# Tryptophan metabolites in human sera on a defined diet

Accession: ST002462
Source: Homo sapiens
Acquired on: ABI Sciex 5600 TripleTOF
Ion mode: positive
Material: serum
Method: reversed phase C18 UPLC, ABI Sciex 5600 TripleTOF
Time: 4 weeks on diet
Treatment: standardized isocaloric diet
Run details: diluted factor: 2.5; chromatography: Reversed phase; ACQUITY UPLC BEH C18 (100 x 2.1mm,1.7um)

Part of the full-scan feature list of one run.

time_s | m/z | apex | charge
74 | 229.179 | 2.7e3 | 1
74 | 152.070 | 1.3e3 | 1
74 | 200.149 | 9.4e2 | -
74 | 91.061 | 9.2e2 | -
74 | 113.044 | 9.0e2 | -
74 | 95.056 | 8.6e2 | -
76 | 291.103 | 1.7e3 | -
76 | 234.007 | 1.0e3 | -
83 | 130.061 | 1.7e3 | -
90 | 277.251 | 9.0e2 | -
99 | 294.187 | 2.5e3 | 1
99 | 276.174 | 2.3e3 | 1
106 | 86.066 | 2.1e3 | -
108 | 153.080 | 1.5e3 | -
111 | 128.082 | 5.0e3 | -
111 | 155.096 | 3.9e3 | -
111 | 109.085 | 2.4e3 | -
113 | 129.081 | 1.8e3 | -
113 | 465.499 | 1.4e3 | -
113 | 355.111 | 1.4e3 | -
113 | 371.145 | 9.8e2 | -
113 | 277.250 | 9.0e2 | 1
113 | 220.136 | 8.6e2 | -
124 | 192.085 | 9.2e2 | -
129 | 258.148 | 1.2e3 | -
129 | 262.042 | 9.2e2 | -
134 | 120.091 | 2.7e4 | 1
134 | 166.102 | 2.2e4 | 1
134 | 103.062 | 1.9e3 | 1
136 | 149.073 | 1.3e3 | 1
136 | 131.061 | 9.9e2 | 1
161 | 328.177 | 1.2e3 | -
163 | 100.083 | 2.0e3 | -
163 | 310.164 | 1.1e3 | -
166 | 158.976 | 2.3e3 | -
166 | 96.968 | 1.9e3 | -
166 | 352.352 | 1.4e3 | -
170 | 198.144 | 3.1e3 | -
182 | 189.093 | 4.1e4 | -
182 | 146.074 | 1.2e4 | -
184 | 130.097 | 1.1e3 | -
191 | 158.097 | 1.1e3 | -
193 | 137.072 | 8.6e2 | -
196 | 246.197 | 6.0e3 | -
196 | 130.978 | 2.2e3 | 1
196 | 112.965 | 1.3e3 | -
196 | 197.147 | 8.2e2 | -
203 | 316.248 | 8.6e3 | -
205 | 352.353 | 2.6e3 | 1
205 | 170.098 | 1.0e3 | 1
207 | 169.113 | 1.3e3 | -
207 | 142.099 | 1.2e3 | -
207 | 79.026 | 1.0e3 | -
209 | 272.165 | 2.1e3 | -
219 | 100.083 | 3.3e3 | -
219 | 272.165 | 2.6e3 | 1
219 | 168.079 | 9.9e2 | -
219 | 72.085 | 8.6e2 | -
228 | 164.086 | 8.6e2 | -
232 | 212.161 | 2.4e3 | -
237 | 188.089 | 1.3e3 | -
246 | 227.113 | 4.1e3 | -
246 | 169.102 | 3.9e3 | -
246 | 151.089 | 2.7e3 | -
246 | 123.091 | 2.2e3 | -
249 | 173.097 | 1.2e3 | -
267 | 197.148 | 8.0e2 | -
272 | 182.133 | 1.1e3 | -
272 | 142.135 | 9.6e2 | -
272 | 160.148 | 8.0e2 | -
281 | 144.115 | 3.5e3 | 1
281 | 125.118 | 2.4e3 | 1
281 | 211.116 | 1.0e3 | -
285 | 217.130 | 1.2e3 | 1
285 | 257.128 | 9.0e2 | -
288 | 217.128 | 1.6e3 | 1
288 | 158.132 | 1.1e3 | -
290 | 88.046 | 9.9e2 | -
299 | 209.100 | 1.1e3 | 1
306 | 187.115 | 2.0e3 | -
306 | 227.113 | 1.7e3 | -
308 | 314.193 | 1.4e4 | -
308 | 120.090 | 2.4e3 | -
308 | 114.100 | 1.7e3 | -
308 | 349.223 | 1.2e3 | -
308 | 323.204 | 8.7e2 | -
311 | 195.100 | 1.1e4 | -
313 | 321.201 | 2.0e3 | -
324 | 209.100 | 3.6e3 | -
324 | 114.101 | 2.0e3 | -
324 | 231.147 | 1.4e3 | -
324 | 123.091 | 1.1e3 | 1
324 | 169.102 | 1.1e3 | -
324 | 132.113 | 8.5e2 | -
334 | 170.134 | 3.7e4 | -
334 | 227.152 | 9.9e3 | 1
334 | 285.162 | 7.2e3 | 1
334 | 152.121 | 7.0e3 | -
334 | 142.135 | 6.7e3 | -
334 | 188.147 | 5.0e3 | -
334 | 153.106 | 4.8e3 | -
334 | 135.092 | 3.0e3 | -
334 | 245.164 | 2.7e3 | -
334 | 211.134 | 2.7e3 | -
334 | 107.094 | 1.4e3 | -
336 | 289.190 | 4.8e3 | -
343 | 227.151 | 1.5e3 | -
352 | 241.130 | 1.2e3 | -
357 | 120.091 | 1.8e3 | -
357 | 148.089 | 1.2e3 | -
357 | 166.102 | 9.0e2 | -
361 | 194.135 | 6.2e3 | 1
363 | 155.121 | 3.8e3 | 1
363 | 212.148 | 1.0e3 | -
366 | 172.150 | 6.9e3 | -
366 | 109.110 | 2.2e3 | 1
368 | 199.164 | 1.3e4 | -
368 | 221.149 | 7.7e3 | -
368 | 182.135 | 4.7e3 | -
368 | 200.167 | 3.4e3 | -
368 | 173.153 | 1.6e3 | 1
370 | 201.133 | 3.6e3 | -
370 | 241.130 | 2.9e3 | -
370 | 202.137 | 8.9e2 | -
370 | 178.104 | 8.8e2 | -
375 | 286.232 | 3.2e3 | 1
384 | 206.102 | 1.4e3 | -
386 | 286.232 | 2.2e3 | -
386 | 197.137 | 1.7e3 | -
391 | 241.130 | 2.8e3 | -
405 | 299.179 | 1.1e3 | -
407 | 223.117 | 9.9e2 | -
407 | 153.037 | 8.6e2 | -
412 | 184.151 | 8.3e3 | -
412 | 224.149 | 5.1e3 | -
412 | 139.124 | 8.1e2 | -
435 | 391.276 | 9.9e2 | 1
435 | 301.151 | 8.5e2 | -
437 | 185.133 | 1.4e3 | 1
442 | 271.183 | 2.2e3 | -
446 | 171.118 | 7.1e3 | -
446 | 211.116 | 6.7e3 | -
446 | 125.107 | 5.6e3 | -
446 | 169.102 | 1.6e3 | -
451 | 255.148 | 1.8e4 | 1
451 | 215.150 | 1.4e4 | 1
451 | 235.166 | 8.7e3 | -
451 | 186.168 | 3.4e3 | -
451 | 233.162 | 3.1e3 | 1
451 | 129.066 | 1.9e3 | -
451 | 327.113 | 1.5e3 | -
451 | 197.137 | 8.8e2 | -
451 | 101.067 | 8.7e2 | -
453 | 310.236 | 3.6e3 | -
453 | 300.178 | 9.5e2 | 1
453 | 169.138 | 8.6e2 | -
453 | 435.307 | 8.0e2 | -
455 | 208.152 | 1.5e3 | -
460 | 273.199 | 3.0e4 | -
460 | 313.196 | 2.7e4 | -
460 | 317.224 | 1.8e4 | -
460 | 255.186 | 1.6e4 | -
460 | 169.102 | 1.7e3 | -
460 | 123.091 | 8.1e2 | -
462 | 152.031 | 3.0e3 | -
462 | 195.119 | 8.8e2 | -
469 | 299.179 | 3.1e3 | -
472 | 341.282 | 5.2e3 | -
474 | 139.124 | 9.0e2 | -
478 | 333.181 | 3.0e4 | -
481 | 367.183 | 7.4e3 | -
488 | 198.168 | 1.3e4 | -
490 | 180.156 | 5.4e3 | -
490 | 153.142 | 2.4e3 | -
490 | 135.129 | 1.6e3 | -
490 | 267.149 | 1.3e3 | 1
490 | 117.945 | 1.2e3 | 1
490 | 163.128 | 9.2e2 | -
495 | 237.135 | 1.9e3 | -
495 | 197.136 | 1.5e3 | -
497 | 352.298 | 1.6e3 | -
501 | 139.124 | 2.4e3 | -
504 | 96.968 | 2.3e3 | -
504 | 449.326 | 1.3e3 | 1
504 | 278.204 | 8.8e2 | -
504 | 98.969 | 8.5e2 | -
506 | 158.976 | 2.5e3 | -
506 | 130.978 | 1.9e3 | -
506 | 68.016 | 1.2e3 | -
506 | 89.946 | 8.6e2 | -
506 | 365.282 | 8.4e2 | -
508 | 331.248 | 2.3e3 | -
508 | 325.285 | 1.4e3 | 1
508 | 186.077 | 1.0e3 | -
508 | 335.162 | 7.9e2 | -
511 | 54.012 | 1.3e4 | -
513 | 367.183 | 1.8e4 | -
513 | 112.965 | 2.4e3 | -
513 | 341.131 | 2.2e3 | -
513 | 292.244 | 1.9e3 | -
513 | 493.349 | 1.5e3 | -
513 | 352.353 | 1.1e3 | -
513 | 203.069 | 1.0e3 | -
513 | 136.074 | 8.9e2 | -
513 | 97.973 | 8.6e2 | -
515 | 332.246 | 1.4e3 | -
520 | 229.166 | 7.5e4 | 1
520 | 269.164 | 5.4e4 | 1
520 | 247.181 | 8.4e3 | 1
520 | 171.118 | 6.4e3 | -
520 | 300.098 | 5.8e3 | -
520 | 125.106 | 2.8e3 | -
520 | 285.136 | 2.1e3 | -
520 | 211.154 | 1.6e3 | -
520 | 315.168 | 1.1e3 | 1
522 | 212.186 | 2.3e3 | -
522 | 195.158 | 9.6e2 | -
524 | 227.198 | 5.2e4 | -
524 | 249.183 | 2.5e4 | -
524 | 200.185 | 1.1e4 | 1
524 | 183.156 | 1.8e3 | -
527 | 185.134 | 8.4e2 | -
529 | 229.166 | 4.3e4 | 1
529 | 269.164 | 3.3e4 | 1
529 | 171.117 | 4.1e3 | 1
529 | 125.107 | 2.2e3 | -
534 | 292.220 | 3.5e3 | -
534 | 271.231 | 2.0e3 | -
534 | 252.223 | 9.7e2 | -
536 | 314.268 | 1.0e3 | -
543 | 183.156 | 2.2e3 | 1
545 | 222.169 | 5.5e3 | 1
545 | 200.184 | 4.9e3 | 1
552 | 96.968 | 1.8e3 | 1
552 | 158.976 | 1.7e3 | -
552 | 341.234 | 1.3e3 | -
552 | 119.096 | 1.1e3 | -
554 | 292.220 | 7.9e2 | -
557 | 319.236 | 9.6e2 | -
557 | 297.251 | 8.3e2 | -
559 | 212.185 | 6.7e4 | -
559 | 252.183 | 3.1e4 | -
559 | 231.202 | 2.6e3 | -
559 | 295.184 | 8.9e2 | 1
564 | 223.117 | 3.6e3 | -
564 | 201.133 | 1.2e3 | -
580 | 283.182 | 9.8e3 | -
580 | 243.184 | 7.1e3 | -
580 | 261.197 | 5.1e3 | -
580 | 244.187 | 2.5e3 | -
580 | 157.100 | 2.4e3 | -
580 | 225.172 | 1.4e3 | -
584 | 288.220 | 1.1e3 | -
584 | 229.167 | 8.1e2 | -
584 | 328.283 | 8.0e2 | -
587 | 347.270 | 3.3e3 | -
587 | 325.285 | 2.7e3 | -
589 | 316.282 | 6.9e3 | -
589 | 212.041 | 1.2e3 | -
591 | 327.214 | 5.8e3 | 1
591 | 287.216 | 3.8e3 | -
596 | 241.216 | 8.5e4 | 1
596 | 263.201 | 4.7e4 | 1
596 | 214.202 | 1.5e4 | 1
596 | 224.187 | 9.7e3 | -
596 | 197.173 | 1.4e3 | -
598 | 112.965 | 1.1e3 | -
600 | 243.185 | 7.1e3 | -
600 | 283.183 | 6.6e3 | -
600 | 225.133 | 4.3e3 | -
600 | 185.135 | 2.7e3 | -
600 | 340.212 | 2.4e3 | 1
600 | 172.150 | 1.1e3 | -
600 | 155.121 | 7.9e2 | -
614 | 383.335 | 1.5e3 | -
616 | 130.978 | 1.1e3 | -
619 | 327.214 | 1.4e3 | -
619 | 295.185 | 8.8e2 | 1
623 | 277.071 | 2.2e4 | -
623 | 236.187 | 1.7e4 | 1
623 | 214.202 | 1.5e4 | 1
623 | 279.069 | 8.1e3 | -
623 | 197.173 | 3.6e3 | -
623 | 215.150 | 1.6e3 | -
623 | 254.200 | 1.5e3 | -
626 | 179.160 | 1.5e3 | 1
626 | 161.148 | 8.2e2 | 1
628 | 226.203 | 3.2e4 | 1
628 | 266.201 | 1.7e4 | -
628 | 244.216 | 1.4e4 | -
633 | 351.229 | 7.1e3 | -
633 | 172.150 | 1.1e3 | -
637 | 394.349 | 1.3e3 | -
642 | 361.287 | 2.7e3 | 1
642 | 341.231 | 2.3e3 | -
642 | 387.246 | 1.2e3 | -
642 | 339.302 | 1.2e3 | -
644 | 427.242 | 2.3e3 | 1
644 | 172.149 | 1.4e3 | -
644 | 352.232 | 1.4e3 | -
644 | 155.121 | 1.0e3 | -
646 | 343.303 | 8.2e2 | -
649 | 257.202 | 6.9e4 | -
649 | 297.199 | 6.8e4 | 1
649 | 275.215 | 4.9e4 | 1
649 | 258.206 | 2.3e4 | -
649 | 171.118 | 8.0e3 | -
649 | 328.133 | 5.3e3 | -
649 | 239.189 | 3.2e3 | 1
649 | 125.106 | 1.7e3 | -
649 | 221.176 | 1.1e3 | -
653 | 324.214 | 2.8e3 | -
653 | 341.232 | 1.8e3 | -
653 | 181.103 | 1.6e3 | -
653 | 354.230 | 1.3e3 | -
653 | 437.351 | 9.8e2 | -
653 | 301.233 | 7.9e2 | -
656 | 96.968 | 1.7e3 | 1
656 | 158.976 | 1.5e3 | -
656 | 112.965 | 8.7e2 | -
658 | 246.178 | 4.6e3 | 1
658 | 407.335 | 2.9e3 | -
658 | 415.280 | 8.1e2 | -
658 | 455.279 | 8.1e2 | 1
665 | 255.234 | 3.3e4 | -
665 | 257.202 | 8.5e3 | 1
665 | 297.200 | 6.5e3 | -
665 | 228.220 | 4.0e3 | -
665 | 381.280 | 2.3e3 | -
665 | 355.214 | 1.2e3 | -
667 | 299.267 | 1.2e3 | -
669 | 283.183 | 2.1e3 | -
669 | 243.185 | 1.2e3 | -
674 | 242.309 | 9.3e2 | -
683 | 432.362 | 2.3e3 | -
683 | 407.334 | 1.1e3 | -
683 | 389.295 | 7.9e2 | -
688 | 311.181 | 1.4e3 | -
692 | 441.261 | 4.2e3 | 1
692 | 401.263 | 1.3e3 | 1
692 | 485.292 | 9.3e2 | -
695 | 240.221 | 3.8e3 | -
695 | 368.321 | 1.2e3 | -
697 | 158.169 | 2.6e3 | -
697 | 353.320 | 2.2e3 | -
697 | 469.295 | 8.3e2 | -
702 | 250.204 | 1.6e4 | 1
702 | 228.220 | 1.6e4 | 1
702 | 211.191 | 2.9e3 | 1
702 | 268.217 | 2.0e3 | -
702 | 193.178 | 1.8e3 | 1
702 | 310.272 | 1.3e3 | 1
704 | 315.252 | 1.1e4 | 1
704 | 356.253 | 6.0e3 | 1
704 | 229.167 | 3.3e3 | -
704 | 266.201 | 1.4e3 | -
704 | 175.165 | 1.1e3 | 1
706 | 421.352 | 9.5e2 | -
708 | 292.220 | 1.4e3 | -
711 | 355.249 | 2.8e4 | -
711 | 145.136 | 4.3e3 | 1
711 | 257.098 | 2.2e3 | 1
711 | 429.299 | 2.0e3 | -
711 | 368.322 | 1.5e3 | -
711 | 411.288 | 1.1e3 | -
711 | 285.097 | 8.9e2 | -
713 | 311.217 | 1.4e4 | -
713 | 271.220 | 1.1e4 | -
713 | 185.135 | 1.0e3 | -
715 | 411.246 | 1.6e3 | -
715 | 383.248 | 1.1e3 | -
718 | 264.222 | 1.1e3 | -
718 | 251.152 | 9.5e2 | -
718 | 458.261 | 9.1e2 | -
720 | 255.186 | 9.5e2 | -
722 | 455.277 | 4.0e3 | -
722 | 313.283 | 2.7e3 | -
722 | 415.280 | 1.7e3 | 1
722 | 336.287 | 9.7e2 | 1
725 | 395.296 | 4.4e3 | -
725 | 338.232 | 2.1e3 | 1
729 | 309.165 | 2.5e3 | -
729 | 257.202 | 2.3e3 | -
729 | 373.314 | 1.5e3 | 1
729 | 221.176 | 1.2e3 | -
729 | 334.273 | 1.1e3 | 1
729 | 441.299 | 9.4e2 | -
729 | 279.188 | 8.0e2 | -
734 | 149.037 | 2.1e3 | -
736 | 389.321 | 2.5e3 | 1
736 | 367.338 | 1.0e3 | 1
738 | 435.370 | 1.5e3 | -
738 | 403.313 | 1.2e3 | 1
741 | 254.239 | 6.2e3 | -
741 | 294.237 | 4.8e3 | -
741 | 272.252 | 4.1e3 | -
741 | 255.241 | 2.1e3 | -
743 | 350.292 | 1.5e3 | 1
743 | 122.107 | 9.4e2 | -
743 | 395.373 | 8.0e2 | -
